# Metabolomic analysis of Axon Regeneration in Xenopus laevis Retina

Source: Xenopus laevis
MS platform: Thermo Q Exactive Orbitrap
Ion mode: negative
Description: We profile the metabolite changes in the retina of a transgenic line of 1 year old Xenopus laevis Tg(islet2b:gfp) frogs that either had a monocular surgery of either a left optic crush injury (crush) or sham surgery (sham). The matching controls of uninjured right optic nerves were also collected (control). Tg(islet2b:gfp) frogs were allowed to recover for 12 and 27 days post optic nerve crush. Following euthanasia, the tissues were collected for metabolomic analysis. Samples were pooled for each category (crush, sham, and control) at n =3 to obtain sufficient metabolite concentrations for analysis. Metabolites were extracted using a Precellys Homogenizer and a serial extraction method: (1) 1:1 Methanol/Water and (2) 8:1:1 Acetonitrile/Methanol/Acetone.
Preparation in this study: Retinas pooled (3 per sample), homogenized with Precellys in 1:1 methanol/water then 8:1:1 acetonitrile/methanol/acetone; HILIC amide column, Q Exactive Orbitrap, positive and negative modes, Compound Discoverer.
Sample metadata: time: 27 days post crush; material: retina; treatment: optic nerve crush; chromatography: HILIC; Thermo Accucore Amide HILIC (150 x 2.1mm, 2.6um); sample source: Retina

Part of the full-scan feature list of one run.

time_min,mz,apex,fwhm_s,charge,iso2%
0.10,173.828,1.9e3,16,-,-
0.15,107.993,1.6e4,5,-,-
0.15,158.846,1.0e4,4,-,-
0.15,102.956,8.2e3,3,-,-
0.15,260.916,1.7e3,9,-,-
0.17,139.001,1.7e4,6,-,-
0.19,102.956,9.4e3,3,-,-
0.19,234.761,6.1e3,10,-,-
0.19,196.946,5.0e3,5,-,-
0.19,238.858,3.6e3,6,-,-
0.19,141.867,2.1e3,5,-,-
0.19,118.930,2.0e3,5,-,-
0.19,135.912,1.6e3,8,-,-
0.19,94.924,1.6e3,7,-,-
0.20,165.000,4.0e4,6,-,-
0.20,180.899,3.9e4,6,-,-
0.20,170.870,3.5e4,7,-,-
0.20,146.938,2.2e4,4,-,-
0.20,305.963,2.1e4,5,-,-
0.20,307.961,2.0e4,6,1,33
0.20,248.960,1.7e4,6,-,-
0.20,128.958,1.6e4,7,-,-
0.20,258.916,1.3e4,4,-,-
0.20,159.869,1.3e4,4,-,-
0.20,148.006,1.2e4,8,-,-
0.20,166.832,1.1e4,4,-,-
0.20,182.896,1.1e4,7,-,-
0.20,186.103,1.0e4,6,-,-
0.20,214.135,1.0e4,7,-,-
0.20,178.815,9.8e3,7,-,-
0.20,235.926,9.4e3,7,-,-
0.20,129.975,9.2e3,6,-,-
0.20,316.948,9.1e3,7,-,-
0.20,255.822,8.3e3,5,-,-
0.20,126.880,8.0e3,4,-,-
0.20,231.931,7.9e3,8,-,-
0.20,200.119,7.3e3,5,-,-
0.20,191.854,7.1e3,5,-,-
0.20,257.819,7.0e3,6,-,-
0.20,188.932,5.9e3,6,-,-
0.20,173.084,5.7e3,7,-,-
0.20,326.830,5.7e3,7,-,-
0.20,256.049,5.4e3,6,-,-
0.20,214.880,5.2e3,6,-,-
0.20,125.899,4.3e3,5,-,-
0.20,185.865,3.8e3,9,-,-
0.20,249.942,2.1e3,15,-,-
0.20,418.081,1.7e3,21,-,-
0.22,225.795,2.3e4,6,-,-
0.24,105.959,6.4e3,14,-,-
0.27,80.973,3.3e3,8,-,-
0.31,142.896,1.1e4,5,-,-
0.33,137.008,1.6e4,6,-,-
0.33,199.886,1.9e3,29,-,-
0.33,203.799,1.8e3,17,-,-
0.34,180.972,2.9e4,4,-,-
0.34,146.938,2.1e4,4,-,-
0.34,189.931,2.0e4,4,-,-
0.34,258.916,1.4e4,4,-,-
0.34,128.959,1.4e4,4,-,-
0.34,232.763,1.2e4,4,-,-
0.34,230.766,1.0e4,4,-,-
0.34,256.049,8.2e3,4,-,-
0.34,192.928,8.1e3,5,-,-
0.34,188.932,7.1e3,4,-,-
0.34,336.859,6.4e3,4,-,-
0.34,152.925,5.7e3,26,-,-
0.34,335.862,5.3e3,5,-,-
0.34,128.877,5.2e3,5,-,-
0.34,185.865,4.7e3,4,-,-
0.34,214.880,4.5e3,5,-,-
0.34,145.941,3.3e3,19,-,-
0.34,191.931,3.3e3,27,-,-
0.34,318.798,2.7e3,22,-,-
0.34,90.932,1.8e3,4,-,-
0.34,328.828,1.8e3,19,-,-
0.34,260.916,1.6e3,19,-,-
0.34,88.003,1.6e3,9,-,-
0.40,102.956,1.1e4,3,-,-
0.40,102.901,1.5e3,41,-,-
0.43,129.975,8.1e3,5,-,-
0.43,384.936,6.2e3,7,-,-
0.43,102.956,6.1e3,10,-,-
0.45,171.831,5.6e3,20,-,-
0.45,338.859,1.9e3,5,-,-
0.45,132.851,1.8e3,13,-,-
0.45,118.930,1.7e3,10,-,-
0.45,789.412,1.6e3,17,-,-
0.47,144.991,1.3e4,23,-,-
0.48,159.869,1.8e4,10,-,-
0.48,336.859,9.4e3,15,-,-
0.48,160.838,3.4e3,15,-,-
0.48,182.899,2.7e3,18,-,-
0.48,297.827,2.0e3,22,-,-
0.48,245.947,1.9e3,22,-,-
0.48,277.131,1.7e3,30,-,-
0.50,201.802,1.7e4,24,-,-
0.50,164.004,1.3e4,17,-,-
0.50,200.119,9.5e3,20,-,-
0.50,105.959,8.8e3,10,-,-
0.50,132.864,8.6e3,3,-,-
0.50,386.075,7.5e3,21,-,-
0.50,172.083,5.0e3,19,-,-
0.50,145.941,4.5e3,14,-,-
0.50,255.770,3.4e3,13,-,-
0.50,100.904,3.2e3,18,-,-
0.50,418.081,1.9e3,16,-,-
0.52,158.870,3.5e3,24,-,-
0.52,789.393,2.0e3,9,-,-
0.52,121.003,1.6e3,23,-,-
0.54,177.865,1.3e4,14,-,-
0.54,168.989,1.0e4,17,-,-
0.54,187.894,4.9e3,20,-,-
0.54,321.103,2.1e3,15,-,-
0.54,173.828,2.0e3,10,-,-
0.55,211.065,4.4e3,14,-,-
0.57,180.972,3.8e4,4,-,-
0.57,158.846,2.8e4,4,-,-
0.57,139.001,2.8e4,22,-,-
0.57,172.867,2.8e4,13,-,-
0.57,146.938,2.8e4,7,-,-
0.57,421.227,2.7e4,7,1,-
0.57,307.961,2.7e4,16,1,-
0.57,305.963,2.6e4,17,-,-
0.57,157.870,2.5e4,15,-,-
0.57,128.958,2.4e4,3,-,-
0.57,248.960,2.4e4,7,-,-
0.57,189.931,2.1e4,8,-,-
0.57,142.896,2.0e4,6,-,-
0.57,123.901,1.6e4,18,-,-
0.57,178.815,1.6e4,12,-,-
0.57,258.916,1.6e4,7,-,-
0.57,182.896,1.5e4,10,-,-
0.57,186.103,1.5e4,10,1,-
0.57,209.068,1.4e4,21,-,-
0.57,176.817,1.3e4,12,-,-
0.57,214.135,1.3e4,15,1,-
0.57,135.970,1.3e4,7,-,-
0.57,316.948,1.3e4,7,-,-
0.57,230.766,1.3e4,8,-,-
0.57,227.794,1.3e4,27,-,-
0.57,191.854,1.0e4,13,-,-
0.57,234.761,9.7e3,4,-,-
0.57,144.894,9.0e3,20,-,-
0.57,255.822,8.9e3,14,-,-
0.57,264.935,8.8e3,7,-,-
0.57,381.160,8.8e3,23,-,-
0.57,236.087,8.0e3,26,-,-
0.57,125.899,7.6e3,8,-,-
0.57,128.877,7.1e3,9,-,-
0.57,173.084,7.1e3,8,-,-
0.57,244.807,6.5e3,23,-,-
0.57,144.893,6.5e3,21,-,-
0.57,138.005,6.4e3,5,-,-
0.57,178.880,4.6e3,12,-,-
0.57,146.891,4.4e3,16,-,-
0.57,174.864,4.3e3,14,-,-
0.57,194.924,4.2e3,16,-,-
0.57,141.867,3.8e3,6,-,-
0.57,257.919,3.7e3,19,-,-
0.57,391.189,2.9e3,23,-,-
0.57,154.923,2.9e3,12,-,-
0.57,383.157,2.8e3,25,-,-
0.57,139.896,2.6e3,20,-,-
0.57,232.109,2.3e3,14,-,-
0.57,174.955,2.3e3,16,-,-
0.57,376.813,2.2e3,17,-,-
0.57,102.947,1.8e3,12,-,-
0.57,311.956,1.8e3,13,-,-
0.57,246.125,1.8e3,16,-,-
0.57,350.008,1.7e3,13,-,-
0.57,125.872,1.6e3,6,-,-
0.57,220.814,1.6e3,20,-,-
0.59,107.993,1.7e4,16,-,-
0.59,129.975,1.4e4,7,-,-
0.59,179.902,9.5e3,16,-,-
0.59,188.932,7.1e3,18,-,-
0.59,98.906,6.1e3,16,-,-
0.59,214.880,6.0e3,16,-,-
0.59,118.013,5.3e3,10,-,-
0.59,170.943,5.3e3,6,-,-
0.59,169.834,3.9e3,16,-,-
0.59,311.169,3.8e3,7,-,-
0.59,146.965,3.6e3,20,-,-
0.59,259.001,3.1e3,15,-,-
0.59,213.982,3.0e3,26,-,-
0.59,130.957,2.2e3,5,-,-
0.59,92.927,2.1e3,21,-,-
0.59,260.141,2.0e3,25,-,-
0.59,209.004,2.0e3,19,-,-
0.59,789.349,1.9e3,8,-,-
0.59,105.018,1.9e3,7,-,-
0.59,306.919,1.7e3,16,-,-
0.59,267.953,1.7e3,17,-,-
0.62,298.943,2.5e4,4,-,-
0.62,159.869,1.4e4,13,-,-
0.62,309.958,1.1e4,7,1,-
0.62,196.946,6.7e3,8,-,-
0.62,246.805,6.1e3,12,-,-
0.62,332.922,5.9e3,8,-,-
0.62,118.004,5.7e3,10,-,-
0.62,125.898,5.2e3,12,-,-
0.62,262.976,4.7e3,19,-,-
0.62,174.094,4.1e3,14,-,-
0.62,238.932,4.0e3,7,-,-
0.62,180.813,3.5e3,16,-,-
0.62,336.078,3.4e3,14,-,-
0.62,306.967,3.3e3,8,-,-
0.62,156.056,3.3e3,8,-,-
0.62,127.896,2.7e3,20,-,-
0.62,345.183,2.7e3,14,-,-
0.62,267.748,2.7e3,8,-,-
0.62,229.791,2.5e3,31,-,-
0.62,520.910,2.3e3,24,-,-
0.62,382.164,2.2e3,28,-,-
0.62,110.933,2.1e3,12,-,-
0.62,144.942,1.7e3,6,-,-
0.64,128.959,1.9e4,9,-,-
0.64,138.005,6.2e3,12,-,-
0.64,258.985,5.7e3,15,-,-
0.64,87.002,3.8e3,5,-,-
0.64,148.952,3.3e3,3,-,-
0.64,236.096,3.0e3,22,-,-
0.64,87.710,2.3e3,19,-,-
0.64,338.859,2.0e3,13,-,-
0.66,177.865,9.0e3,13,-,-
0.66,190.997,1.7e3,13,-,-
0.66,189.892,1.7e3,16,-,-
0.66,197.923,1.5e3,38,-,-
0.67,789.371,2.1e3,9,-,-
0.71,265.148,4.9e3,5,-,-
0.71,132.870,4.9e3,19,-,-
0.71,316.727,2.1e3,21,-,-
0.71,269.746,1.6e3,12,-,-
0.74,789.386,2.0e3,8,-,-
0.74,87.711,1.7e3,15,-,-
0.76,312.731,6.7e3,10,-,-
0.76,314.729,5.5e3,6,-,-
0.76,105.959,5.0e3,8,-,-
0.78,138.859,3.4e4,7,-,-
0.78,189.931,1.4e4,9,-,-
0.78,310.733,4.3e3,8,-,-
0.81,92.006,3.2e4,4,-,-
0.81,91.002,2.3e4,4,-,-
0.81,144.991,1.6e4,22,-,-
0.81,102.955,7.4e3,7,-,-
0.81,128.932,2.6e3,7,-,-
0.83,158.846,2.1e4,14,-,-
0.83,137.008,2.0e4,4,-,-
0.83,128.958,1.8e4,4,-,-
0.83,186.001,8.6e3,6,-,-
0.83,172.941,1.6e3,9,-,-
0.88,166.833,2.0e4,8,-,-
0.88,135.970,1.2e4,8,-,-
0.88,102.956,1.0e4,5,-,-
0.88,89.023,2.1e3,8,-,-
0.88,87.714,1.7e3,41,-,-
0.90,230.766,1.7e4,8,-,-
0.90,232.764,1.5e4,8,-,-
0.90,87.002,6.1e3,7,-,-
0.90,255.770,2.6e3,12,-,-
0.90,257.768,2.5e3,16,-,-
0.92,193.815,3.3e4,9,-,-
0.94,138.859,3.8e4,6,-,-
0.94,189.931,3.1e4,5,-,-
0.94,191.854,2.3e4,7,-,-
0.94,185.865,1.4e4,7,-,-
0.94,316.948,1.4e4,5,-,-
0.94,198.808,1.3e4,9,-,-
0.94,234.761,1.2e4,8,-,-
0.94,142.896,1.0e4,4,-,-
0.94,214.880,9.8e3,7,-,-
0.94,188.932,8.1e3,5,-,-
0.94,264.934,7.0e3,5,-,-
0.94,161.875,6.3e3,4,-,-
0.94,311.169,6.3e3,10,-,-
0.94,245.947,5.0e3,7,-,-
0.94,236.759,4.8e3,8,-,-
0.94,332.922,4.8e3,5,-,-
0.94,108.934,4.3e3,9,-,-
0.94,217.865,4.3e3,7,-,-
0.94,257.919,4.2e3,12,-,-
0.94,104.953,4.1e3,12,-,-
0.94,122.975,3.7e3,6,-,-
0.94,187.041,3.6e3,17,-,-
0.94,297.153,3.6e3,7,-,-
0.94,250.884,3.5e3,6,-,-
0.94,119.946,3.4e3,4,-,-
0.94,195.805,3.1e3,10,-,-
0.94,125.872,3.0e3,5,-,-
0.94,400.910,2.8e3,8,-,-
0.94,199.886,2.8e3,5,-,-
0.94,275.880,2.1e3,8,-,-
0.94,150.002,1.9e3,8,-,-
0.94,203.936,1.9e3,10,-,-
0.94,160.007,1.8e3,17,-,-
0.94,87.712,1.8e3,14,-,-
0.94,144.922,1.7e3,6,-,-
0.94,264.135,1.7e3,8,-,-
0.94,287.078,1.7e3,16,-,-
0.94,285.909,1.6e3,5,-,-
0.95,163.839,3.2e4,6,-,-
0.95,146.938,3.0e4,6,-,-
0.95,257.819,3.0e4,6,-,-
0.95,248.960,2.9e4,6,-,-
0.95,255.822,2.8e4,6,-,-
0.95,137.008,2.8e4,5,-,-
0.95,421.227,2.4e4,7,1,-
0.95,126.880,2.2e4,5,-,-
0.95,135.970,2.0e4,4,-,-
0.95,258.916,1.9e4,6,-,-
0.95,107.993,1.9e4,4,-,-
0.95,91.001,1.7e4,6,-,-
0.95,128.877,1.6e4,6,-,-
0.95,186.001,1.6e4,4,-,-
0.95,325.184,1.5e4,6,-,-
0.95,224.803,1.5e4,5,-,-
0.95,336.859,1.5e4,7,-,-
0.95,235.926,1.5e4,7,-,-
0.95,231.931,1.4e4,7,-,-
0.95,82.953,1.4e4,7,-,-
0.95,129.975,1.3e4,6,-,-
0.95,176.817,1.1e4,7,-,-
0.95,179.902,1.1e4,7,-,-
0.95,259.816,1.1e4,7,-,-
0.95,174.864,9.9e3,6,-,-
0.95,326.830,9.4e3,9,-,-
0.95,265.148,9.4e3,7,-,-
0.95,169.873,8.5e3,8,-,-
0.95,226.801,8.5e3,5,-,-
0.95,196.946,8.3e3,4,-,-
0.95,197.889,8.0e3,8,-,-
0.95,168.875,7.7e3,6,-,-
0.95,183.848,7.7e3,6,-,-
0.95,219.096,7.6e3,6,-,-
0.95,159.844,7.4e3,6,-,-
0.95,171.870,6.9e3,8,-,-
0.95,145.941,6.8e3,4,-,-
0.95,256.049,6.8e3,6,-,-
0.95,141.867,6.7e3,5,-,-
0.95,114.989,6.6e3,6,-,-
0.95,159.878,6.3e3,8,-,-
0.95,335.862,6.0e3,7,-,-
0.95,181.899,5.4e3,8,-,-
0.95,325.833,5.2e3,6,-,-
0.95,316.801,5.2e3,8,-,-
0.95,182.996,5.0e3,5,-,-
0.95,84.950,4.8e3,8,-,-
0.95,143.864,4.5e3,5,-,-
0.95,157.862,4.4e3,7,-,-
0.95,498.784,3.9e3,6,-,-
0.95,308.770,3.9e3,3,-,-
0.95,265.851,3.7e3,3,-,-
0.95,238.931,3.5e3,10,-,-
0.95,326.904,3.4e3,5,-,-
0.95,338.859,3.3e3,5,-,-
0.95,298.741,3.3e3,5,-,-
0.95,238.858,3.2e3,6,-,-
0.95,168.835,2.9e3,7,-,-
0.95,87.712,2.8e3,6,-,-
0.95,789.388,2.6e3,26,-,-
0.95,173.867,2.6e3,8,-,-
0.95,490.072,2.5e3,5,-,-
0.95,228.798,2.5e3,12,-,-
0.95,296.744,2.3e3,5,-,-
0.95,246.125,1.5e3,8,-,-
0.95,209.061,1.5e3,15,-,-
0.97,87.711,1.9e3,26,-,-
1.01,197.800,2.1e3,16,-,-
1.04,87.716,1.8e3,8,-,-
1.06,139.001,3.1e4,4,-,-
1.06,248.960,3.1e4,4,-,-
1.06,113.988,3.0e4,5,-,-
1.06,191.000,2.0e4,6,-,-
1.06,225.795,1.7e4,3,-,-
1.06,259.816,1.7e4,5,-,-
1.06,224.803,1.7e4,5,-,-
1.06,128.877,1.5e4,4,-,-
1.06,136.909,1.5e4,6,-,-
1.06,183.848,1.3e4,3,-,-
1.06,325.184,1.3e4,4,1,-
1.06,174.864,1.3e4,3,-,-
1.06,169.873,1.1e4,4,-,-
1.06,142.896,1.1e4,5,-,-
1.06,162.835,1.0e4,8,-,-
1.06,311.169,8.7e3,3,-,-
1.06,141.867,8.7e3,3,-,-
1.06,186.103,8.1e3,5,-,-
1.06,168.875,7.9e3,3,-,-
1.06,226.801,7.7e3,4,-,-
1.06,171.870,7.4e3,5,-,-
1.06,265.148,7.2e3,5,-,-
1.06,384.936,6.8e3,10,-,-
1.06,215.868,6.7e3,4,-,-
1.06,203.844,6.7e3,4,-,-
1.06,305.963,6.4e3,4,-,-
1.06,226.978,6.3e3,4,-,-
1.06,163.846,5.9e3,5,-,-
1.06,325.833,5.2e3,4,-,-
1.06,138.906,5.2e3,14,-,-
